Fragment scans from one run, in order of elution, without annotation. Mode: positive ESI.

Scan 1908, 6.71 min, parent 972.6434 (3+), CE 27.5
220.839: 7; 220.859: 8; 276.891: 9; 309.280: 100; 310.283: 19; 407.163: 9; 523.101: 10; 526.057: 11; 676.553: 10; 925.768: 13; 1144.319: 13; 1273.851: 12

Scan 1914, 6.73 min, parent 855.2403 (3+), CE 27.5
177.112: 11; 184.073: 22; 185.492: 7; 195.447: 8; 203.342: 8; 205.869: 7; 207.998: 10; 242.827: 7; 274.348: 8; 292.548: 10; 309.280: 100; 310.282: 22; 446.042: 10; 453.940: 10

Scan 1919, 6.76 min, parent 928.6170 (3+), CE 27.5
201.327: 4; 309.279: 100; 310.284: 20; 394.692: 5; 638.882: 6; 738.883: 6; 748.052: 6; 983.765: 6; 1100.737: 5; 1368.248: 6; 1728.908: 7; 2039.333: 7; 2142.551: 8

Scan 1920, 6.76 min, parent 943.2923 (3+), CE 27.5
202.604: 5; 203.539: 6; 221.282: 5; 309.280: 100; 310.283: 10; 321.629: 7; 453.635: 7; 548.015: 7; 851.893: 8; 1536.318: 9

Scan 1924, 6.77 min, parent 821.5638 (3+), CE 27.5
169.011: 4; 177.112: 5; 184.073: 5; 295.412: 4; 309.279: 100; 310.284: 20; 319.983: 4; 377.733: 4; 413.802: 5; 454.397: 5; 638.478: 7; 762.480: 10; 877.137: 6; 1385.929: 6; 1590.286: 7; 2265.784: 6

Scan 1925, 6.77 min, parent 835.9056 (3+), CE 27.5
175.333: 4; 303.535: 5; 303.682: 6; 309.280: 100; 310.284: 15; 311.284: 6; 378.338: 5; 599.597: 6; 658.916: 8; 1259.012: 8; 1914.522: 10

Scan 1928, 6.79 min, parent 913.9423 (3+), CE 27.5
196.146: 5; 218.850: 5; 227.066: 5; 258.244: 5; 271.119: 5; 309.280: 100; 310.284: 16; 333.455: 6; 386.132: 6; 402.454: 8; 690.232: 7; 854.497: 8; 864.027: 7; 877.505: 7; 938.176: 8

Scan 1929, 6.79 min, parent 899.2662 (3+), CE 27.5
190.215: 4; 200.478: 4; 232.090: 5; 243.123: 5; 309.279: 100; 310.282: 16; 460.694: 5; 812.433: 11; 1805.051: 7; 2173.070: 7

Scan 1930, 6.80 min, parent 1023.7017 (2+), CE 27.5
196.995: 12; 199.378: 11; 245.482: 14; 289.016: 14; 291.865: 12; 298.566: 13; 307.262: 27; 309.279: 100; 554.912: 18; 1318.972: 20

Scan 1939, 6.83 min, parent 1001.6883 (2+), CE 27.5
169.389: 10; 199.305: 9; 274.995: 13; 307.264: 20; 309.279: 100; 310.282: 18; 418.452: 11; 430.528: 12; 1707.769: 17

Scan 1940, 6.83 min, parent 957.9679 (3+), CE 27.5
307.264: 20; 309.279: 100; 402.176: 14; 1166.554: 17; 1505.198: 17; 2024.462: 18; 2151.283: 19

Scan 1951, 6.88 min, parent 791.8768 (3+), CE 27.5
164.695: 3; 177.112: 5; 184.074: 8; 192.708: 3; 240.207: 3; 265.253: 4; 297.746: 3; 309.280: 100; 310.284: 14; 535.216: 4; 733.426: 5; 779.101: 5; 835.163: 4; 847.845: 4; 1437.307: 4; 1462.277: 4; 1932.669: 5

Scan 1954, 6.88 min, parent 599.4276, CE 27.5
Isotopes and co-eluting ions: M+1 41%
56.926: 11; 61.951: 11; 67.055: 13; 70.049: 11; 91.949: 39; 100.101: 12; 113.934: 12; 319.841: 15; 541.623: 13; 587.970: 15; 599.430: 100

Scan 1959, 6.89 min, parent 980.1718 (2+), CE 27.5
177.113: 13; 192.183: 9; 256.400: 11; 265.581: 11; 307.264: 36; 308.268: 15; 309.279: 100; 338.543: 14; 385.606: 13; 537.874: 15; 898.051: 17; 1398.357: 17; 1570.803: 18; 1778.334: 21

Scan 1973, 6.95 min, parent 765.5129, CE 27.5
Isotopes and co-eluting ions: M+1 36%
70.939: 3; 79.098: 3; 86.097: 28; 89.060: 3; 91.949: 10; 122.027: 2; 146.982: 19; 157.946: 3; 184.074: 4; 225.815: 3; 514.461: 100; 638.454: 66; 697.527: 17; 701.512: 3; 734.974: 3

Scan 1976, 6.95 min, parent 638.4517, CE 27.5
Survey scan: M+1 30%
91.947: 17; 91.952: 75; 133.152: 17; 146.982: 40; 153.868: 16; 225.783: 13; 352.076: 18; 514.462: 100; 638.451: 27

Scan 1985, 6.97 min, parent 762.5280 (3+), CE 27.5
177.113: 7; 184.074: 25; 252.038: 6; 309.279: 100; 310.285: 15; 315.910: 7; 481.234: 52; 1157.100: 8; 1164.443: 9; 1948.630: 10

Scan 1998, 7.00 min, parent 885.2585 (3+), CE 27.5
182.579: 9; 211.647: 9; 309.280: 100; 310.280: 15; 423.620: 12; 741.462: 22; 780.241: 17; 800.542: 17; 1659.031: 17; 1822.226: 18; 2586.512: 20

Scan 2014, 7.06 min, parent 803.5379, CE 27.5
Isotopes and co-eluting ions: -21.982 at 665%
81.070: 4; 86.097: 36; 87.100: 4; 91.948: 7; 91.953: 12; 102.861: 4; 102.870: 3; 146.982: 100; 147.986: 6; 184.074: 77; 225.937: 3; 359.422: 4; 366.780: 4; 572.621: 4; 598.490: 14; 619.472: 7; 620.476: 55; 744.465: 6

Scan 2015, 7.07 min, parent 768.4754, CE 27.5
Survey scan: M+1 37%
86.097: 29; 89.060: 5; 91.952: 16; 95.086: 4; 146.982: 100; 164.992: 5; 184.074: 16; 232.756: 4; 495.442: 26; 517.424: 48; 613.335: 4; 641.417: 33; 700.495: 24

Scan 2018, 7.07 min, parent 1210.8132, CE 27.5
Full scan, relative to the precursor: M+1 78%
91.952: 18; 92.897: 5; 203.107: 9; 259.170: 100; 674.804: 6; 781.043: 6; 1154.932: 7

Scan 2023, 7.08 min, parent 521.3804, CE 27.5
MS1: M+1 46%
57.070: 28; 72.056: 21; 81.916: 23; 90.869: 25; 91.950: 66; 126.108: 24; 127.112: 72; 181.085: 25; 184.052: 27; 184.073: 37; 327.254: 33; 355.284: 72; 489.224: 32; 521.383: 100

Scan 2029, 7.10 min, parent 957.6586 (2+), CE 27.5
133.086: 22; 141.257: 17; 177.248: 19; 182.535: 20; 231.806: 19; 239.861: 20; 245.753: 24; 248.580: 20; 255.352: 22; 295.985: 22; 300.983: 24; 306.097: 25; 309.281: 100; 1253.195: 33; 1569.800: 36

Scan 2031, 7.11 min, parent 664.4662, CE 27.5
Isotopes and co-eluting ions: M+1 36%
66.087: 11; 91.948: 29; 91.954: 27; 146.982: 30; 251.177: 13; 313.213: 13; 431.388: 15; 467.800: 14; 540.477: 100

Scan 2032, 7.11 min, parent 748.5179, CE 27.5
69.070: 3; 81.070: 3; 86.097: 3; 87.044: 4; 89.060: 19; 91.952: 7; 95.086: 3; 133.086: 9; 184.074: 100; 309.280: 24; 310.282: 6; 734.265: 2

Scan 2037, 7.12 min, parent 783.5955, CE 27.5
72.892: 4; 84.904: 4; 86.097: 6; 89.060: 5; 91.953: 14; 145.103: 4; 184.074: 100; 185.078: 34; 186.079: 24; 381.050: 4; 540.480: 6

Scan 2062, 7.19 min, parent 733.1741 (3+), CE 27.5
177.113: 6; 184.074: 14; 227.465: 3; 257.423: 3; 309.280: 100; 310.284: 10; 321.377: 4; 326.684: 4; 333.883: 4; 353.313: 4; 493.443: 4; 509.443: 4; 549.810: 4; 995.698: 4; 1290.409: 5; 1553.453: 6; 1751.137: 6; 1813.459: 5

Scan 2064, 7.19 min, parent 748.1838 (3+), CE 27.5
177.112: 7; 184.074: 58; 309.280: 100; 310.283: 22; 381.591: 2; 591.162: 3; 627.378: 3

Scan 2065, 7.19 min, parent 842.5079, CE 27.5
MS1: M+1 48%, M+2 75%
83.878: 34; 86.096: 50; 91.949: 100; 91.954: 76; 162.956: 94; 184.074: 74; 329.108: 44; 355.876: 41; 390.338: 44; 446.251: 40; 610.497: 49

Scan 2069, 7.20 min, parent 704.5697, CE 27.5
86.097: 4; 184.074: 100

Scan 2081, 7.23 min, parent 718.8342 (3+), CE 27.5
167.313: 5; 177.096: 4; 177.114: 5; 184.073: 9; 283.265: 6; 309.280: 100; 310.282: 11; 320.844: 5; 727.432: 6; 847.613: 6

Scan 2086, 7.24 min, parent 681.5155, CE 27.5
91.952: 29; 113.014: 8; 120.912: 6; 184.074: 100; 185.077: 38; 186.064: 7; 186.078: 41; 448.393: 7; 532.009: 7

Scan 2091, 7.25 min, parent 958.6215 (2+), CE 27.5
133.086: 31; 138.548: 6; 139.159: 7; 146.836: 7; 169.254: 7; 177.113: 12; 181.996: 8; 188.954: 9; 232.928: 8; 309.280: 100; 365.937: 12; 473.162: 12; 517.018: 13; 647.961: 13; 688.582: 12; 1121.459: 14

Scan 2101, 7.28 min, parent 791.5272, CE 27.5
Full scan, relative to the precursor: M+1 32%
60.052: 5; 86.097: 21; 89.060: 5; 91.950: 14; 146.983: 27; 184.074: 7; 266.722: 6; 309.281: 6; 358.442: 6; 524.203: 6; 540.477: 100; 664.470: 59; 723.544: 12

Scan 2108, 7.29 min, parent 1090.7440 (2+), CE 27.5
157.422: 7; 158.101: 7; 278.190: 10; 309.280: 100; 310.284: 15; 416.921: 11; 476.756: 11; 494.694: 10; 878.391: 12; 946.248: 13; 1241.409: 13; 1541.982: 13

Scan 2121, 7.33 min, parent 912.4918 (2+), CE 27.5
133.086: 10; 146.982: 27; 179.096: 12; 183.354: 10; 294.307: 18; 466.257: 16; 485.538: 18; 540.186: 19; 593.455: 100; 644.479: 21; 669.491: 30; 671.498: 20; 688.156: 17; 717.455: 38; 776.528: 50; 800.821: 19; 1425.732: 21

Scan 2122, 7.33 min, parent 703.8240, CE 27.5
86.097: 4; 89.060: 2; 91.952: 3; 184.074: 100; 185.077: 24; 186.079: 10; 309.279: 6

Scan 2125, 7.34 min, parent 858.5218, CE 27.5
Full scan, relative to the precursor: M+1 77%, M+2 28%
91.954: 69; 184.074: 100; 205.017: 23; 250.033: 31; 545.263: 28; 635.770: 32; 801.459: 29

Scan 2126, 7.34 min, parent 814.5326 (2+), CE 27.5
112.351: 6; 133.086: 8; 136.185: 7; 137.410: 7; 146.982: 10; 184.074: 100; 218.274: 9; 285.245: 10; 559.801: 12; 631.471: 31; 755.482: 26; 868.843: 14; 1266.532: 17; 1355.382: 15

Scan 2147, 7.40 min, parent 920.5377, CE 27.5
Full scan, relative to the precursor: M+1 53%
86.097: 25; 89.060: 2; 91.953: 3; 146.982: 41; 489.239: 4; 647.505: 7; 669.371: 3; 669.488: 100; 793.480: 21; 852.553: 8

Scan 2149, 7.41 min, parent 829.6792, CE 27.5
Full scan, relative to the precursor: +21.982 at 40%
86.097: 5; 184.074: 100

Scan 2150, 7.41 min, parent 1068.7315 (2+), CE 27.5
180.096: 4; 185.462: 5; 223.286: 6; 260.380: 5; 309.280: 100; 310.282: 27; 398.771: 6; 574.839: 7; 726.685: 7; 1066.635: 7; 1483.669: 7; 1738.852: 8

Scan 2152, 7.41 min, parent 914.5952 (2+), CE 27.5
133.086: 24; 141.805: 5; 146.982: 13; 163.697: 5; 177.113: 12; 196.946: 6; 233.798: 7; 309.281: 100; 310.284: 7; 316.963: 7; 373.735: 6; 403.746: 8; 524.401: 8; 619.471: 30; 662.943: 8; 743.467: 11; 802.541: 14; 878.413: 9

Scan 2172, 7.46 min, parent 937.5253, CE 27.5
89.060: 84; 91.953: 52; 133.087: 48; 145.149: 20; 146.983: 27; 244.934: 17; 309.279: 100; 329.864: 15; 523.502: 18; 669.489: 79; 747.221: 18

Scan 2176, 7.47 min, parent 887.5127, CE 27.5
65.058: 13; 86.097: 33; 91.948: 60; 91.955: 51; 146.982: 48; 337.801: 15; 410.794: 16; 578.134: 18; 579.698: 17; 619.467: 100; 676.519: 19; 743.455: 21; 877.411: 21

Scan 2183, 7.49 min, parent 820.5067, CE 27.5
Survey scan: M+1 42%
86.097: 42; 91.951: 13; 95.086: 3; 146.982: 100; 184.074: 6; 188.009: 2; 355.284: 2; 377.266: 3; 465.239: 4; 547.474: 27; 569.456: 87; 569.549: 3; 637.482: 9; 689.257: 2; 693.449: 37; 752.401: 2; 752.523: 25; 761.469: 5

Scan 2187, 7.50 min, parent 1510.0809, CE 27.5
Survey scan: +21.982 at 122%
104.107: 2; 125.001: 3; 146.983: 3; 184.074: 100; 218.360: 2; 218.784: 2; 247.314: 2; 329.388: 2; 331.563: 2; 346.790: 2; 442.714: 2; 952.785: 3

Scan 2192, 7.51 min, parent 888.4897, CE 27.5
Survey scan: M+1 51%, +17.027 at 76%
86.097: 40; 91.950: 36; 99.089: 15; 146.982: 100; 307.881: 15; 365.053: 15; 547.474: 27; 569.455: 99; 620.469: 29; 693.446: 44; 744.473: 15; 752.521: 40

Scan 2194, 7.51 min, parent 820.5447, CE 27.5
86.097: 36; 91.948: 3; 91.954: 3; 95.086: 3; 146.982: 100; 184.075: 8; 263.237: 2; 377.268: 3; 413.212: 2; 465.240: 4; 476.862: 2; 547.474: 26; 569.456: 84; 569.547: 3; 637.482: 6; 693.450: 34; 752.523: 26; 761.468: 3

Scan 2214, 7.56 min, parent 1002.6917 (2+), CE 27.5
177.112: 3; 182.873: 3; 228.808: 3; 230.417: 3; 293.687: 3; 309.279: 100; 309.315: 6; 310.283: 18; 310.397: 4; 311.293: 3; 443.656: 4; 460.536: 4; 831.125: 4; 1454.736: 5

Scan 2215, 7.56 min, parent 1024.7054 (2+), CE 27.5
177.112: 3; 180.910: 2; 187.893: 3; 195.123: 2; 277.626: 2; 309.280: 100; 310.284: 14; 377.281: 3; 569.460: 3; 633.296: 3; 752.524: 4; 753.529: 7; 769.393: 3; 982.169: 4; 1104.801: 3; 1246.026: 4; 1674.387: 4; 1721.705: 4

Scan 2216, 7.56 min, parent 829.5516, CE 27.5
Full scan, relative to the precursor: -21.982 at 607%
86.097: 18; 91.948: 6; 91.955: 8; 95.086: 3; 125.001: 3; 146.982: 33; 184.074: 100; 259.065: 2; 388.471: 3; 646.489: 28

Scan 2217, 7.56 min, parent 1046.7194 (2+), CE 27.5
147.409: 4; 154.536: 5; 219.950: 5; 246.401: 5; 309.279: 100; 310.284: 13; 364.459: 5; 992.714: 8; 1485.655: 9; 1531.424: 8

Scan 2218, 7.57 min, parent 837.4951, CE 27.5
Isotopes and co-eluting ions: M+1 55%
86.097: 32; 91.951: 100; 91.956: 30; 146.982: 81; 184.073: 22; 547.469: 22; 567.764: 16; 569.453: 61; 663.319: 23; 693.440: 25; 800.342: 18; 801.617: 18

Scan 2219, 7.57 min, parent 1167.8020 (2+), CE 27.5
171.707: 18; 171.946: 21; 183.425: 21; 262.489: 27; 477.199: 32; 480.639: 32; 569.461: 100; 595.473: 42; 619.479: 33; 693.435: 42; 752.527: 90; 853.172: 34; 864.209: 37; 2132.069: 37

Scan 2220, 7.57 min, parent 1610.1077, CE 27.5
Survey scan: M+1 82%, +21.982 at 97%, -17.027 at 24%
130.850: 8; 131.511: 9; 146.982: 32; 169.446: 10; 173.805: 11; 184.074: 100; 210.989: 12; 275.038: 15; 410.951: 16; 423.471: 18; 526.251: 19; 619.478: 17; 622.928: 16; 646.712: 18

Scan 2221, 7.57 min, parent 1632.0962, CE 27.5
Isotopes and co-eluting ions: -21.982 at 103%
123.137: 22; 146.982: 80; 157.125: 25; 187.072: 28; 189.181: 25; 322.020: 39; 449.657: 41; 548.125: 42; 619.472: 58; 638.983: 42; 669.492: 100; 852.435: 45; 916.083: 43

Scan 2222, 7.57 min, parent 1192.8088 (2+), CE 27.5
166.787: 35; 206.174: 35; 214.325: 33; 470.081: 58; 569.458: 51; 619.471: 100; 802.522: 57; 895.698: 58; 970.358: 54

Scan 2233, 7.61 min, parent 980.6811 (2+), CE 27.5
141.477: 3; 165.732: 3; 177.113: 4; 193.326: 3; 210.319: 3; 274.967: 4; 282.239: 3; 309.279: 100; 309.313: 5; 310.284: 13; 558.712: 4; 934.089: 5; 1316.017: 5; 1767.472: 5

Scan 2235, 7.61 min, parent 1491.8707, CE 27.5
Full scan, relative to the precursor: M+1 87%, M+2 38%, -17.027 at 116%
126.056: 26; 146.982: 51; 175.089: 20; 184.075: 25; 186.077: 47; 204.087: 100; 264.270: 44; 277.278: 23; 448.082: 22; 465.753: 22; 469.107: 19; 528.480: 44; 652.470: 31; 652.965: 23; 976.049: 24

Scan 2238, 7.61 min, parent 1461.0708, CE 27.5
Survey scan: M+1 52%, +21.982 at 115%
101.057: 8; 184.074: 100; 253.166: 9; 292.268: 8; 295.960: 8; 373.294: 9; 465.342: 7; 537.958: 9; 657.995: 9; 1382.515: 9

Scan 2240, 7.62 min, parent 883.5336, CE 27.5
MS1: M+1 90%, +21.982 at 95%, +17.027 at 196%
73.908: 25; 78.044: 22; 82.966: 22; 91.952: 98; 117.160: 26; 184.074: 100; 185.077: 33; 214.105: 26; 313.165: 28; 620.933: 28; 804.093: 28

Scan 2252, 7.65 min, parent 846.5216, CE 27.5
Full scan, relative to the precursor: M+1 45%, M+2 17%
81.070: 2; 86.097: 36; 91.949: 4; 91.954: 2; 95.086: 3; 146.982: 100; 162.955: 2; 184.074: 4; 465.237: 4; 573.490: 27; 595.472: 93; 663.497: 3; 719.465: 40; 778.538: 20

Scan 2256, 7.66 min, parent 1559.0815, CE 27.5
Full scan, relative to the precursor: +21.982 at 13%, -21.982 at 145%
146.982: 100; 184.073: 34; 198.090: 17; 569.458: 27; 570.461: 20; 573.494: 18; 595.474: 52; 596.475: 23; 619.473: 43; 620.479: 34; 645.488: 52; 646.492: 36; 693.448: 18; 719.470: 30; 743.462: 27; 752.521: 16; 769.484: 20; 802.542: 16

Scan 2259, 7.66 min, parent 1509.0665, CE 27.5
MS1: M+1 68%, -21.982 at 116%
146.982: 100; 147.711: 12; 150.834: 12; 184.074: 28; 198.089: 14; 416.627: 16; 569.450: 34; 570.459: 26; 574.480: 16; 595.471: 31; 596.468: 35; 693.446: 26; 719.453: 18; 720.467: 16; 752.512: 17; 777.875: 15; 779.537: 26

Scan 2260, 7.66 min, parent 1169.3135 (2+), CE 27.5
573.491: 34; 595.475: 100; 596.473: 34; 619.474: 29; 645.490: 75; 646.498: 41; 693.448: 37; 719.467: 56; 720.472: 46; 752.511: 40; 770.486: 39; 778.538: 76; 779.540: 35; 803.532: 34; 899.350: 33; 978.693: 33; 1036.336: 32; 1245.234: 32

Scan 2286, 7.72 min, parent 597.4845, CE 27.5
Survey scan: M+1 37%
67.055: 92; 69.071: 47; 79.055: 42; 81.070: 68; 91.055: 55; 91.949: 100; 93.070: 55; 95.086: 65; 101.933: 32; 119.086: 35; 121.102: 67; 158.041: 32; 172.028: 36; 207.129: 39; 311.259: 88; 450.694: 38; 509.758: 39

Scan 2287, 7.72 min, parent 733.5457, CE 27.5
86.097: 5; 87.049: 3; 89.060: 4; 89.969: 3; 91.951: 22; 131.987: 4; 184.074: 100; 185.078: 30; 186.079: 31; 274.905: 3; 295.815: 3; 523.965: 4

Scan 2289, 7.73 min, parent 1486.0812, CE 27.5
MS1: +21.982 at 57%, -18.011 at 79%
151.189: 6; 184.074: 100; 276.801: 6; 603.827: 5; 645.482: 5; 822.152: 5; 1176.726: 6

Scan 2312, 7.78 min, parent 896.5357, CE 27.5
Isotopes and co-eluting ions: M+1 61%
86.097: 26; 91.950: 4; 146.982: 51; 337.276: 7; 489.238: 3; 623.504: 10; 645.488: 100; 769.481: 25; 828.556: 12

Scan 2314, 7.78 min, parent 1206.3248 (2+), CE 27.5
372.797: 2; 385.619: 3; 573.491: 8; 595.471: 39; 596.477: 13; 623.510: 7; 645.487: 100; 646.491: 27; 671.014: 3; 719.464: 21; 720.469: 6; 769.479: 32; 770.487: 10; 778.537: 22; 779.547: 7; 828.555: 37; 829.554: 14; 854.785: 4

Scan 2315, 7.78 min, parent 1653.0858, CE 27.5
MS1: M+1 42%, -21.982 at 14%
119.697: 6; 126.536: 7; 137.799: 8; 146.982: 39; 185.713: 9; 251.573: 11; 573.499: 18; 595.472: 52; 596.478: 28; 627.242: 14; 645.488: 100; 646.495: 44; 719.475: 27; 769.482: 27; 770.501: 17; 778.543: 25; 828.555: 37; 829.085: 15

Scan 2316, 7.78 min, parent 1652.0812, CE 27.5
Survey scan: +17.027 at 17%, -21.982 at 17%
115.258: 7; 146.983: 69; 146.991: 10; 187.600: 10; 195.033: 10; 198.088: 16; 209.575: 11; 279.948: 12; 327.685: 14; 513.226: 15; 573.493: 16; 595.477: 58; 645.487: 100; 646.490: 26; 769.480: 40; 778.547: 31; 828.565: 34

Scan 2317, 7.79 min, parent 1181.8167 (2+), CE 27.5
199.657: 8; 418.969: 9; 573.492: 16; 595.472: 90; 596.478: 32; 644.512: 11; 645.486: 100; 646.492: 26; 719.470: 66; 720.473: 21; 769.485: 27; 778.539: 69; 779.545: 32; 828.552: 26; 978.420: 14; 1456.555: 13

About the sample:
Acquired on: Thermo Q Exactive Orbitrap
Run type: pooled QC
Sample: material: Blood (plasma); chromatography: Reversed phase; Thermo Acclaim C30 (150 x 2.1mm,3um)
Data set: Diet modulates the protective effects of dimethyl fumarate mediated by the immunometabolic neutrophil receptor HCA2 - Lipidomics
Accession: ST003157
